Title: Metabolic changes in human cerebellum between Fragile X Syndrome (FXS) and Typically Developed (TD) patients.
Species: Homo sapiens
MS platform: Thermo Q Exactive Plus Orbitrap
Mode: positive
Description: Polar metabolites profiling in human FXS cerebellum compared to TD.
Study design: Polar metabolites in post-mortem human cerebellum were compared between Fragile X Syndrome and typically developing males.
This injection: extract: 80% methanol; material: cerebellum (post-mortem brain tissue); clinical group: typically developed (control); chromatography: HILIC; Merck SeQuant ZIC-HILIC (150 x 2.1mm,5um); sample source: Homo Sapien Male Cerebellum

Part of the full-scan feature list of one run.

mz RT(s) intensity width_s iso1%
74.097 75 6.2e6 7 -
122.081 75 3.8e6 16 -
104.071 75 3.8e5 7 -
171.149 76 2.6e6 15 -
92.037 76 4.0e5 12 -
104.071 81 4.0e5 6 7
74.097 82 6.4e6 13 -
111.092 82 8.0e5 19 -
118.087 82 6.4e5 48 -
90.092 82 5.3e5 9 -
144.982 84 2.0e6 7 4
74.097 90 5.4e6 10 -
171.149 90 2.6e6 7 -
104.071 90 4.0e5 7 -
115.123 93 1.1e6 9 -
118.087 93 5.4e5 47 -
90.092 93 5.0e5 19 -
118.123 93 2.9e5 416 -
111.092 94 7.6e5 16 -
74.097 98 5.6e6 16 -
144.982 98 1.1e6 9 4
83.061 98 3.9e5 216 6
92.037 101 3.9e5 22 -
171.149 103 2.6e6 12 -
88.076 104 4.9e6 32 -
115.123 106 1.1e6 6 -
104.071 106 4.4e5 45 -
171.149 107 2.6e6 6 -
171.113 107 1.4e6 54 -
92.037 109 4.5e5 70 -
532.355 112 1.1e6 10 37
504.324 112 2.5e5 9 35
836.543 113 6.1e5 10 53
788.543 113 4.5e5 12 47
702.213 113 3.2e5 9 66
627.535 113 3.1e5 12 42
904.591 113 3.1e5 12 59
790.559 115 7.8e5 13 46
708.512 115 7.5e5 10 49
628.195 115 4.3e5 9 52
554.176 115 3.8e5 10 46
663.454 115 3.1e5 10 -
371.101 115 2.6e5 9 28
680.480 115 2.6e5 12 45
393.286 119 4.4e6 10 23
171.113 119 1.3e6 7 -
376.259 119 1.3e6 10 22
449.349 119 3.4e5 10 27
74.097 120 5.4e6 7 -
421.317 120 1.7e6 10 25
460.269 120 7.1e5 10 28
171.149 122 2.6e6 23 -
415.211 122 4.7e5 9 24
90.092 122 4.7e5 29 -
432.238 122 3.5e5 10 29
570.283 125 7.5e5 10 34
526.314 125 3.9e5 10 34
316.212 125 2.5e5 9 -
583.324 126 7.6e5 10 32
524.299 126 7.3e5 12 23
601.335 126 5.8e5 10 30
183.078 126 5.1e5 9 8
731.606 126 3.0e5 23 46
309.227 128 2.8e5 9 10
522.356 131 1.0e6 10 27
524.372 131 4.3e5 12 31
204.105 132 3.5e5 7 -
251.185 132 3.0e5 7 -
74.097 134 5.7e6 13 -
496.340 134 4.3e6 12 26
244.191 138 9.4e5 7 13
226.180 138 8.0e5 7 14
289.248 138 4.7e5 7 13
90.092 138 4.3e5 18 -
74.097 139 5.9e6 16 -
343.295 139 1.2e6 7 22
118.087 139 4.1e5 15 -
247.144 141 5.1e5 7 14
388.254 141 3.1e5 7 -
344.228 142 3.6e5 7 -
300.202 144 3.0e5 7 -
919.493 145 7.2e5 9 84
446.260 145 5.7e5 7 16
239.149 145 5.4e5 7 -
490.286 145 4.0e5 6 -
239.139 145 3.8e5 9 14
231.170 145 3.2e5 7 -
302.196 145 3.2e5 6 -
657.235 147 3.2e6 9 28
171.113 147 2.0e6 26 -
274.092 147 1.5e6 9 13
366.139 147 1.4e6 9 16
292.103 147 9.3e5 9 12
402.233 147 8.3e5 6 18
933.508 147 2.8e5 10 119
122.081 148 6.8e6 101 -
358.207 148 4.3e5 9 15
185.129 148 2.5e5 15 -
104.071 150 6.7e5 15 6
195.123 150 6.2e5 16 11
95.061 150 4.0e5 61 -
88.076 153 4.5e6 7 -
333.169 154 3.3e5 89 -
74.097 156 6.5e6 15 -
171.149 156 2.7e6 23 -
95.061 156 4.0e5 12 -
152.071 157 4.3e6 4 -
118.086 161 6.1e5 12 -
144.982 161 5.1e5 10 -
152.071 163 8.5e6 7 9
88.076 163 4.8e6 25 -
171.149 163 2.7e6 7 -
111.092 163 7.3e5 236 -
90.092 163 5.6e5 15 -
104.071 163 4.8e5 9 -
133.076 163 4.7e5 15 -
87.092 163 2.5e5 22 -
74.097 167 6.0e6 9 -
162.058 167 6.0e5 29 -
118.087 169 5.3e5 12 -
104.107 169 5.1e5 91 7
95.061 169 4.1e5 12 -
171.149 170 2.6e6 7 -
100.076 170 4.8e5 15 6
90.092 172 5.0e5 25 -
151.097 172 2.5e5 20 -
206.139 177 6.3e5 19 10
144.982 179 7.3e5 18 -
146.980 179 3.3e5 19 -
123.055 182 8.6e5 4 -
74.097 183 6.5e6 6 -
130.159 183 1.4e6 37 -
139.123 183 4.9e5 129 -
114.092 183 2.7e5 15 -
171.113 185 1.4e6 22 -
118.087 185 5.7e5 12 -
88.076 186 4.6e6 22 -
202.180 186 5.4e5 19 -
104.071 186 4.6e5 19 -
123.055 191 4.0e7 7 7
171.149 191 2.7e6 20 -
74.097 192 6.6e6 15 -
118.087 192 5.6e5 9 -
124.053 192 3.1e5 10 -
178.123 192 3.0e5 53 -
96.081 192 2.9e5 7 -
265.118 192 2.9e5 37 16
114.092 195 2.6e5 7 -
171.149 198 2.6e6 10 -
96.081 199 2.8e5 22 -
148.043 201 1.6e6 9 6
153.066 201 1.4e6 19 8
104.071 202 5.1e5 20 -
74.097 204 6.1e6 15 -
322.143 204 6.4e5 10 14
250.093 204 6.4e5 15 12
118.087 204 5.5e5 10 -
232.028 204 2.6e5 10 -
157.170 207 5.1e5 31 -
88.076 208 4.5e6 25 -
144.982 208 8.8e5 6 -
246.170 208 6.1e5 23 -
146.980 208 4.0e5 6 -
171.149 213 2.6e6 22 -
122.081 214 4.7e6 37 -
90.092 214 4.8e5 22 -
92.037 214 4.0e5 12 -
116.071 214 2.5e5 13 -
74.097 217 6.4e6 31 -
104.071 217 4.8e5 12 -
115.123 218 8.3e5 57 -
151.062 220 3.0e5 34 9
72.081 223 6.0e5 59 -
170.081 224 6.5e5 13 9
96.081 224 2.7e5 183 -
144.982 226 1.6e6 6 -
146.980 226 6.8e5 6 -
104.071 226 4.4e5 15 -
171.149 230 2.7e6 7 -
88.076 232 4.4e6 18 6
271.075 232 6.6e5 21 12
142.086 232 4.9e5 18 8
118.087 233 5.2e5 18 -
312.130 242 3.2e5 21 -
74.097 243 6.1e6 12 -
232.154 243 7.7e5 26 13
100.113 243 5.1e5 53 -
90.092 243 4.8e5 29 -
118.087 246 4.8e5 16 -
95.061 248 3.7e5 41 6
171.149 251 2.7e6 10 -
88.076 252 4.3e6 19 -
251.078 254 1.3e6 13 11
268.104 254 1.3e6 16 12
137.046 254 9.1e5 12 5
296.135 254 4.5e5 13 15
75.100 255 3.2e5 61 -
257.113 257 1.7e7 16 12
122.081 258 5.1e6 63 -
88.076 258 4.3e6 16 -
